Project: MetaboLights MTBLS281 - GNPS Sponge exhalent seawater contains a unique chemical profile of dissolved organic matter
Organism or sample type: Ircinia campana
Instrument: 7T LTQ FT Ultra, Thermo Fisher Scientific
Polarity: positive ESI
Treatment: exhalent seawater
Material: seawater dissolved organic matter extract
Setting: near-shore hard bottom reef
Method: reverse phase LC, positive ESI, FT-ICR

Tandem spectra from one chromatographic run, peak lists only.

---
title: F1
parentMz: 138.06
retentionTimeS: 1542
productMz: [82.104,95.100,95.926,96.886,98.041,110.026,110.973,119.897,121.137]
relInt: [43,159,999,508,34,143,99,94,81]

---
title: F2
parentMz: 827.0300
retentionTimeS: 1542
productMz: [318.147,365.231,381.370,402.406,431.168,432.044,437.034,453.202,466.214,476.195,480.388,503.453,506.412,510.971,525.000,537.969,539.258,553.562,558.164,559.337,560.085,561.173,565.486,574.152,600.992,616.920,636.312,686.169,709.550,745.302,779.817,790.394,790.966,808.502,809.060,811.016]
relInt: [196,264,145,202,452,97,177,174,360,129,349,224,305,97,211,570,772,246,152,317,238,141,202,333,289,315,389,157,260,575,388,291,524,435,999,345]

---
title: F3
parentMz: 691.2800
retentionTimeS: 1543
productMz: [323.125,348.247,378.121,388.033,389.028,395.179,397.029,402.369,409.151,425.154,432.298,451.417,497.425,505.321,549.518,561.353,591.456,612.233,619.453,620.439,630.757,631.260,633.224,644.511,645.031,646.592,647.693,648.207,654.865,661.568,662.632,672.405,673.089,673.623,674.320,675.799]
relInt: [210,439,182,240,290,298,211,223,298,215,444,182,275,561,937,368,180,547,202,497,599,208,454,551,405,452,205,525,267,238,784,999,806,854,258,516]

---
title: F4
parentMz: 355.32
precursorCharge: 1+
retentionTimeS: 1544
productMz: [110.843,128.938,190.774,210.119,229.086,241.162,244.060,244.768,250.185,263.230,272.332,273.252,277.116,282.321,286.970,293.138,295.113,296.326,297.016,307.038,309.164,310.198,311.074,312.035,313.137,314.154,319.025,324.297,327.172,328.063,331.121,332.020,337.063,338.228,339.187,341.319]
relInt: [31,59,35,37,30,25,27,23,37,40,44,22,256,40,28,27,80,75,44,30,28,55,58,42,934,999,36,25,65,28,315,209,361,84,28,26]

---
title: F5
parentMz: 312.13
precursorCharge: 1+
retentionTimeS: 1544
productMz: [142.827,143.950,154.163,172.104,186.026,188.157,195.884,201.991,207.089,212.034,224.139,230.115,237.150,239.824,242.206,248.300,249.201,251.152,252.136,253.209,266.190,267.294,268.289,269.225,269.934,271.052,276.250,277.345,280.232,281.163,282.306,284.202,289.031,294.186,295.081,297.164]
relInt: [776,35,43,40,38,24,37,44,24,95,85,25,29,34,74,54,27,62,83,125,195,96,171,90,94,31,45,26,94,25,28,224,26,999,130,52]

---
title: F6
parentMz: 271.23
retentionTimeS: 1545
productMz: [151.915,169.183,172.077,175.192,182.195,183.097,187.148,189.119,190.066,197.202,199.132,200.078,201.059,203.034,209.199,211.162,212.182,215.157,218.267,221.165,225.063,226.058,227.175,228.142,229.060,230.157,235.074,236.188,239.186,243.181,244.029,253.072,254.101,255.096,255.728,256.802]
relInt: [38,38,59,60,35,35,69,152,34,38,32,42,131,42,33,72,99,94,33,67,209,80,154,56,97,45,174,34,43,295,141,999,241,72,33,45]

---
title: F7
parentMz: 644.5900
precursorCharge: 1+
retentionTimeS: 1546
productMz: [311.379,321.019,326.324,355.187,357.201,362.326,372.310,413.200,427.240,458.765,472.919,492.167,494.340,497.843,516.869,517.457,532.542,547.308,551.144,562.511,563.945,576.869,584.008,585.479,587.203,597.922,599.671,600.308,601.214,607.867,608.616,609.301,610.107,617.309,625.826,627.108]
relInt: [245,258,505,999,612,186,229,399,241,331,234,180,490,346,293,613,182,436,228,205,476,363,215,213,208,592,262,286,571,287,241,311,394,282,939,971]

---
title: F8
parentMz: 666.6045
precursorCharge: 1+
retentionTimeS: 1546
productMz: [239.067,259.205,347.242,357.304,367.306,373.257,387.438,401.177,409.277,417.307,420.045,462.383,483.266,547.064,554.412,563.311,581.234,584.843,585.903,587.615,594.041,599.228,599.933,605.152,607.514,608.092,609.476,623.366,624.129,631.116,638.318,639.141,640.295,649.195,650.243,651.102]
relInt: [193,307,199,732,246,242,447,339,239,465,219,191,538,193,193,210,252,223,525,386,256,626,258,278,383,473,385,619,338,272,221,317,202,999,606,233]

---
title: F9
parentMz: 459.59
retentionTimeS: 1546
productMz: [165.022,187.221,229.245,266.016,273.085,283.239,313.210,316.203,317.030,319.295,322.960,331.045,342.397,343.049,344.271,358.284,364.376,375.228,387.285,391.987,397.014,399.251,399.910,401.119,413.266,415.357,416.207,417.007,423.201,429.317,430.250,431.388,432.237,437.791,441.249,442.286]
relInt: [77,124,102,120,67,95,204,88,136,112,67,142,100,333,76,160,157,84,148,67,179,76,161,236,287,415,212,212,165,103,111,256,111,164,999,486]

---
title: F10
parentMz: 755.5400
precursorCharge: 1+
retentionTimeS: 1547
productMz: [226.100,361.143,384.259,385.111,390.865,422.446,455.104,468.055,488.778,499.229,501.099,503.120,547.057,549.360,571.428,572.362,572.917,592.661,593.618,622.102,667.172,673.205,674.383,676.759,686.910,693.261,695.383,696.319,698.536,699.484,710.345,711.212,727.122,737.451,738.971,746.216]
relInt: [25,23,29,57,20,23,71,29,25,20,18,25,42,39,118,263,68,25,47,31,21,26,34,24,25,34,275,999,23,29,32,44,18,148,45,34]

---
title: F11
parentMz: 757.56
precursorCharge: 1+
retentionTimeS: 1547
productMz: [353.383,365.039,377.250,390.196,424.289,426.099,437.128,449.025,450.248,455.867,459.288,460.896,481.285,485.324,509.059,541.517,551.235,574.450,598.492,640.093,641.590,642.256,647.351,656.143,698.172,710.547,711.127,713.251,715.223,716.146,721.020,725.142,730.071,738.831,739.390,740.144]
relInt: [331,365,651,415,656,347,396,257,323,525,614,539,245,773,689,319,238,232,229,287,282,353,511,289,455,910,409,999,361,379,660,232,383,417,614,848]

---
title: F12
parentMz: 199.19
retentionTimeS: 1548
productMz: [70.037,71.049,74.065,80.922,82.054,82.915,83.945,95.044,96.039,97.006,98.037,99.946,100.980,110.084,111.093,112.151,115.066,120.975,123.073,125.907,127.085,136.039,138.989,140.056,140.982,151.986,153.064,155.025,156.195,157.069,158.121,163.123,171.203,181.026,182.051,184.153]
relInt: [82,35,42,87,65,213,198,122,84,140,161,64,91,35,97,40,47,42,38,106,32,97,32,150,36,57,111,171,61,144,152,54,133,999,207,105]

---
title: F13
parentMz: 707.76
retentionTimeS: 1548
productMz: [299.918,304.983,384.067,387.282,408.389,423.427,426.204,447.801,477.424,488.234,490.997,509.323,516.972,527.094,538.102,539.479,544.347,579.284,580.562,591.478,601.142,625.955,644.476,646.185,647.535,660.903,663.098,664.371,671.101,672.267,675.278,676.305,678.338,680.337,689.359,690.232]
relInt: [184,169,199,420,195,186,407,203,190,296,196,291,256,173,175,191,262,708,164,174,165,259,192,196,260,160,155,149,201,145,533,173,280,423,999,554]

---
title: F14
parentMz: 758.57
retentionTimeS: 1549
productMz: [328.213,351.008,355.323,372.909,404.147,429.245,433.100,436.043,463.250,492.233,505.990,541.082,551.445,578.563,599.708,613.229,631.183,634.950,660.232,676.452,678.228,678.991,691.194,698.409,699.281,700.447,709.237,711.226,712.891,714.325,715.178,721.869,724.779,740.201,740.917,741.658]
relInt: [229,106,216,177,130,201,224,104,318,186,127,174,120,187,105,133,319,91,254,392,177,148,335,345,262,315,107,133,154,291,265,91,141,999,523,104]

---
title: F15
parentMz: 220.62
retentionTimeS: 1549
productMz: [100.018,106.972,107.958,124.085,133.970,136.109,136.914,148.161,149.094,150.195,151.168,161.140,162.096,162.996,164.009,165.073,174.012,175.124,176.106,177.080,178.113,178.946,180.200,185.090,186.165,188.049,189.225,189.884,191.999,193.083,202.032,203.091,204.098,204.995,205.807,207.214]
relInt: [37,31,50,53,39,62,78,34,52,87,102,79,182,143,131,36,40,177,278,168,326,223,38,29,30,49,57,44,215,219,999,991,408,96,54,42]

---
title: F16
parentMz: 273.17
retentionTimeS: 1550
productMz: [95.890,100.091,127.062,129.053,144.931,146.952,159.046,164.849,181.007,183.062,184.127,185.070,187.100,199.132,201.048,202.077,203.137,213.095,214.027,215.106,217.173,226.226,226.983,228.113,229.039,231.197,237.278,241.048,242.163,245.026,246.045,255.132,256.181,257.033,258.148,259.011]
relInt: [51,45,32,38,37,35,72,53,41,32,37,162,92,627,108,67,88,186,247,282,211,42,132,134,149,236,90,912,42,176,32,999,414,46,49,94]

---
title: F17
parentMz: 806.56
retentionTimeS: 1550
productMz: [298.284,315.119,334.910,352.383,416.123,450.294,454.037,460.266,472.358,488.117,534.950,540.367,566.922,584.380,596.943,609.202,615.300,624.000,653.865,662.336,663.282,664.622,678.406,692.212,697.217,699.196,702.038,744.552,745.199,747.591,760.212,762.210,765.630,766.666,788.242,788.862]
relInt: [313,348,446,546,220,224,804,653,186,339,220,716,274,549,169,125,180,89,340,255,317,798,555,591,116,257,168,134,163,266,185,421,241,451,999,120]

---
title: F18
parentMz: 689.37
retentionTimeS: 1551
productMz: [324.249,325.209,368.787,373.261,374.914,378.240,397.164,402.034,404.046,411.339,420.876,425.498,445.350,454.514,457.407,480.250,483.382,489.564,515.478,526.762,542.519,543.040,550.839,561.994,564.524,571.207,607.002,609.117,620.922,628.394,641.337,643.639,645.477,646.558,647.823,671.376]
relInt: [246,143,237,513,141,153,189,235,423,151,187,180,325,225,334,142,999,550,256,293,290,175,250,206,229,196,798,157,311,408,308,324,737,333,161,562]

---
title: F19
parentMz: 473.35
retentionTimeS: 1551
productMz: [203.097,227.165,245.030,263.244,277.289,284.172,299.054,318.995,354.207,356.268,371.276,373.452,391.226,393.396,393.984,399.165,411.225,413.248,415.285,417.247,426.894,427.405,428.395,429.222,430.124,431.239,436.905,437.470,444.496,445.227,446.288,452.768,454.549,455.245,456.341,458.285]
relInt: [26,22,19,19,49,26,19,27,26,30,21,30,34,26,28,20,35,903,56,34,63,30,27,100,59,999,35,21,20,47,67,21,32,327,114,46]

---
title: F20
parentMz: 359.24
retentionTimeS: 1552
productMz: [185.164,191.227,208.954,232.202,246.140,251.200,254.268,260.961,271.154,272.273,276.323,277.188,287.085,290.246,291.994,299.355,301.056,303.012,304.159,310.968,313.019,314.255,315.250,316.126,317.293,318.251,323.193,324.286,327.149,329.959,331.135,332.322,340.150,341.150,342.250,343.306]
relInt: [37,49,40,98,31,54,62,79,45,60,43,34,47,31,69,50,158,84,28,116,86,132,102,154,57,56,126,29,153,38,32,72,172,999,217,42]

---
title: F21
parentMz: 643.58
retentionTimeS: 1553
productMz: [250.031,295.170,296.098,323.186,343.262,355.178,356.772,368.210,373.162,384.981,398.091,416.168,459.320,461.362,474.940,477.400,482.499,506.574,527.167,537.180,553.230,558.670,562.641,582.511,585.420,586.102,597.341,599.245,601.347,607.234,608.140,624.927,625.526,626.240,626.776,634.039]
relInt: [166,417,180,115,143,245,128,193,128,143,115,173,301,173,223,200,177,209,152,157,264,501,131,154,132,225,442,278,320,220,472,182,999,323,131,173]

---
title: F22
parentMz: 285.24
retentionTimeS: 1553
productMz: [165.107,177.150,189.126,193.166,198.100,199.140,201.065,202.104,203.094,212.025,213.157,214.197,217.127,221.952,224.257,225.105,226.201,228.280,229.111,235.218,239.083,240.199,241.032,242.184,243.194,244.216,249.171,253.176,255.123,256.280,257.087,258.126,267.139,268.052,270.138,270.973]
relInt: [12,19,20,14,25,17,13,24,26,30,18,16,44,22,16,57,47,27,26,34,28,15,37,56,27,26,50,999,22,27,89,36,344,70,23,199]

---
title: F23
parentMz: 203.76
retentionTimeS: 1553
productMz: [84.042,95.079,96.926,106.036,107.124,116.844,120.897,122.051,125.917,133.066,135.045,135.981,138.110,143.150,144.082,144.980,146.175,146.948,148.986,150.044,156.000,158.098,160.057,161.148,162.158,163.107,164.176,167.850,174.098,175.068,176.189,185.117,185.916,187.151,188.009,189.084]
relInt: [50,12,15,12,17,14,65,28,806,24,20,31,103,38,32,37,13,68,26,23,15,17,60,131,144,25,13,297,16,143,145,69,999,44,97,111]

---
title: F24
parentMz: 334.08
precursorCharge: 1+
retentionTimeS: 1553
productMz: [164.113,165.183,176.148,179.107,216.259,222.094,230.032,241.216,242.185,248.001,252.889,259.194,269.256,271.212,272.077,273.153,274.198,275.121,276.254,277.189,288.237,289.189,290.239,291.238,292.295,294.245,298.280,299.344,302.068,303.270,305.284,306.252,315.148,316.082,316.947,318.169]
relInt: [60,37,62,42,62,47,44,95,54,65,44,53,52,61,114,49,139,144,56,36,383,267,312,79,45,50,210,52,150,56,75,185,532,999,192,64]

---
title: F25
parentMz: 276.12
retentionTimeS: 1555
productMz: [162.205,165.085,172.127,174.049,175.075,175.974,185.934,187.059,190.167,192.168,194.080,201.994,204.036,204.920,206.229,214.159,215.967,217.125,218.138,219.141,220.198,230.157,230.984,232.288,233.244,234.104,235.062,241.232,243.236,244.108,247.192,248.102,258.141,259.188,261.181,273.903]
relInt: [30,39,33,45,45,32,54,32,56,46,49,57,49,55,82,49,111,61,81,49,54,181,87,120,45,67,31,44,36,32,33,162,999,140,34,45]

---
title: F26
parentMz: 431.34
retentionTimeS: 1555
productMz: [225.255,229.175,257.243,259.277,267.196,271.122,294.825,299.370,303.291,330.133,332.125,343.809,351.080,358.366,364.354,369.219,370.164,371.336,372.218,373.253,374.464,375.120,385.216,386.102,387.229,388.092,390.431,393.030,396.145,399.110,400.197,403.274,412.310,413.198,414.010,415.077]
relInt: [21,17,23,17,15,16,15,23,20,24,15,27,23,18,15,28,28,84,21,59,39,18,23,24,101,56,14,15,15,31,16,20,15,999,125,18]

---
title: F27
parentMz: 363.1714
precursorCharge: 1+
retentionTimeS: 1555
productMz: [180.940,227.122,234.142,235.146,236.044,251.039,260.181,265.081,271.114,276.199,281.260,283.318,289.067,291.897,302.201,303.186,304.164,305.175,306.155,307.124,309.254,317.075,318.149,319.133,320.062,322.055,327.068,331.279,332.246,333.410,334.268,335.041,344.230,345.176,346.183,347.931]
relInt: [41,47,44,78,48,352,77,84,40,73,44,62,84,62,54,70,121,53,64,108,69,150,83,86,130,55,122,68,50,52,93,91,174,999,143,167]

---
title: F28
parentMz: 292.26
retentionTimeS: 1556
productMz: [163.071,164.134,168.201,172.175,174.004,192.130,193.090,194.008,218.170,219.122,220.996,232.095,233.194,246.199,247.129,248.113,249.099,249.953,251.102,260.301,263.315,264.164,264.980,274.060,275.069,277.879]
relInt: [12,12,13,16,13,22,18,17,12,999,15,25,27,65,39,35,18,21,17,17,15,43,35,236,120,22]

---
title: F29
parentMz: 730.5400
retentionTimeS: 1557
productMz: [254.723,317.166,326.076,353.259,375.356,396.110,402.268,425.097,429.337,430.995,453.088,461.177,474.076,480.446,493.219,513.182,537.154,550.320,559.343,570.280,589.546,590.300,624.254,648.699,654.014,662.596,668.581,670.505,671.236,686.660,700.177,702.107,703.343,711.957,712.804,721.060]
relInt: [457,511,415,336,277,311,287,310,399,222,440,248,277,471,296,272,316,234,220,233,385,322,268,905,275,337,340,454,295,666,326,999,207,379,502,398]

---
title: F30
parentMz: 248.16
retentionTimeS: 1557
productMz: [99.894,122.128,124.097,136.032,138.145,146.097,150.108,152.074,159.954,161.976,162.967,166.148,173.139,173.931,175.132,175.910,177.067,177.860,184.124,186.177,188.163,189.100,190.090,192.043,202.104,202.995,204.242,205.187,206.124,207.034,216.206,217.218,220.150,230.042,231.008,233.127]
relInt: [40,66,42,33,33,48,62,32,92,46,65,40,46,40,34,48,46,48,51,50,192,94,71,110,295,85,151,67,216,83,104,37,483,999,198,147]

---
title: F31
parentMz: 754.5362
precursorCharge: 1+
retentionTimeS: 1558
productMz: [301.254,315.060,364.996,371.259,373.318,411.099,439.129,464.334,484.322,521.301,549.418,571.401,596.359,643.099,652.508,656.252,670.235,674.036,680.113,681.849,693.295,694.422,695.297,708.304,710.020,710.805,712.903,722.175,736.011,736.948]
relInt: [15,10,11,15,12,19,15,11,10,15,42,200,24,11,13,11,21,17,12,13,11,28,999,17,46,21,19,12,75,35]

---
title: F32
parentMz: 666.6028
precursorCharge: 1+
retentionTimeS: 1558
productMz: [274.019,284.948,322.160,331.844,343.183,372.251,372.968,377.139,388.441,392.256,396.089,417.974,458.187,464.347,479.466,488.260,498.233,521.328,524.076,556.140,582.366,586.610,602.105,607.019,608.328,620.954,622.174,623.138,625.082,630.297,631.065,638.375,648.228,649.174,649.804,657.240]
relInt: [205,174,364,207,363,277,208,334,186,215,209,210,200,214,182,244,236,213,249,182,357,374,564,170,325,569,270,310,224,214,470,747,999,796,399,350]

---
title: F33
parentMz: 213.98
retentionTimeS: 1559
productMz: [71.082,73.904,87.899,95.083,97.968,110.000,111.122,112.019,113.900,123.021,130.084,138.168,138.950,144.168,146.190,150.080,154.092,155.118,155.835,157.017,158.070,163.027,168.118,171.000,172.074,172.838,174.041,182.058,183.116,183.986,185.160,186.043,195.004,196.120,197.035,198.194]
relInt: [19,44,29,22,98,46,20,86,22,28,96,20,34,76,40,29,136,63,26,30,176,52,272,32,151,999,37,23,23,32,117,167,226,565,122,22]

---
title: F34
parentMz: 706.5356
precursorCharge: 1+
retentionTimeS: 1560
productMz: [273.265,328.163,344.090,352.801,360.063,372.136,440.207,453.417,458.921,468.335,478.122,492.073,507.346,522.783,533.297,572.736,575.423,590.085,592.979,594.370,609.457,617.190,619.124,621.160,638.590,644.132,649.154,660.547,661.460,662.936,669.997,672.436,675.600,688.061,688.843,689.381]
relInt: [123,152,237,164,238,225,265,140,129,180,190,259,266,133,347,168,124,155,177,306,168,155,225,393,143,270,171,299,508,295,165,147,255,730,999,241]

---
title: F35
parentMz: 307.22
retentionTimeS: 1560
productMz: [148.914,162.978,185.114,194.232,195.061,215.182,217.258,217.948,219.123,220.225,222.199,225.028,225.911,230.039,232.901,234.054,242.942,245.285,246.201,247.089,248.195,249.208,261.195,262.101,263.150,264.178,265.165,266.221,271.154,275.325,278.215,278.899,280.247,288.213,289.162,290.063]
relInt: [38,113,33,35,37,46,33,34,105,62,35,31,37,53,61,46,43,51,34,58,159,58,132,76,131,112,90,33,196,75,32,98,41,91,999,468]

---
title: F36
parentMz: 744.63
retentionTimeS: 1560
productMz: [288.929,349.204,371.221,398.312,399.008,400.240,412.086,418.173,420.321,443.221,454.027,456.999,470.095,471.143,490.414,515.999,519.512,534.567,547.254,585.115,599.341,603.440,617.402,641.219,662.086,682.461,687.100,698.519,699.049,700.415,716.207,725.565,726.105,726.873,727.665,729.657]
relInt: [244,228,278,205,324,269,360,247,282,246,468,298,328,429,278,477,244,240,254,497,241,284,655,412,269,415,403,368,349,440,410,224,882,999,300,392]

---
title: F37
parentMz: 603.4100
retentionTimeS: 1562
productMz: [259.193,293.158,370.136,375.187,376.406,384.036,443.144,457.240,465.083,466.878,475.239,476.475,499.152,504.376,515.575,516.547,518.281,519.216,540.358,541.211,542.368,544.953,547.001,549.321,556.774,559.156,560.270,561.387,562.402,566.971,568.265,576.132,584.282,585.212,586.300,587.271]
relInt: [74,41,43,999,87,54,43,54,76,42,129,40,42,39,115,142,46,69,57,55,68,121,94,54,194,120,107,72,42,100,40,79,59,439,111,96]

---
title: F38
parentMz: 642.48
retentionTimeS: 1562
productMz: [255.271,260.324,311.134,342.241,345.152,361.092,385.170,399.210,406.378,409.255,419.414,422.314,460.559,491.232,494.056,506.930,515.515,519.993,531.887,544.451,545.648,556.842,563.170,570.013,579.036,581.386,584.546,595.559,598.342,599.422,605.155,606.237,614.417,624.061,624.646,625.207]
relInt: [636,63,57,60,55,51,59,94,79,46,50,89,54,56,48,60,53,63,48,56,110,76,138,176,93,88,70,95,101,93,64,72,153,162,308,999]

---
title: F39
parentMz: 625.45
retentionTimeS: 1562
productMz: [255.263,279.009,346.897,353.192,356.905,370.443,371.438,373.147,387.200,390.786,414.384,417.251,421.333,459.139,480.217,508.824,511.868,526.376,540.058,550.962,556.165,557.140,560.346,563.247,567.255,579.182,581.028,581.574,582.359,583.748,589.133,597.258,598.172,607.036,607.945,609.255]
relInt: [969,48,74,91,83,76,82,999,99,216,46,73,54,70,120,50,109,79,63,77,52,50,61,52,76,49,306,149,55,72,295,170,108,663,154,66]

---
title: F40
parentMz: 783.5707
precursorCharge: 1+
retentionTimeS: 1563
productMz: [271.139,327.149,340.035,370.328,387.426,390.088,404.233,409.327,413.092,435.227,438.782,449.066,505.250,512.174,529.287,539.126,565.331,571.149,577.244,623.932,668.408,682.202,695.656,702.904,715.026,721.199,725.865,737.034,739.111,740.376,744.081,747.235,750.484,751.410,754.697,765.464]
relInt: [295,201,105,135,184,168,131,179,306,149,173,160,385,107,235,428,256,227,101,151,397,351,285,168,268,175,97,120,441,237,315,401,121,313,122,999]
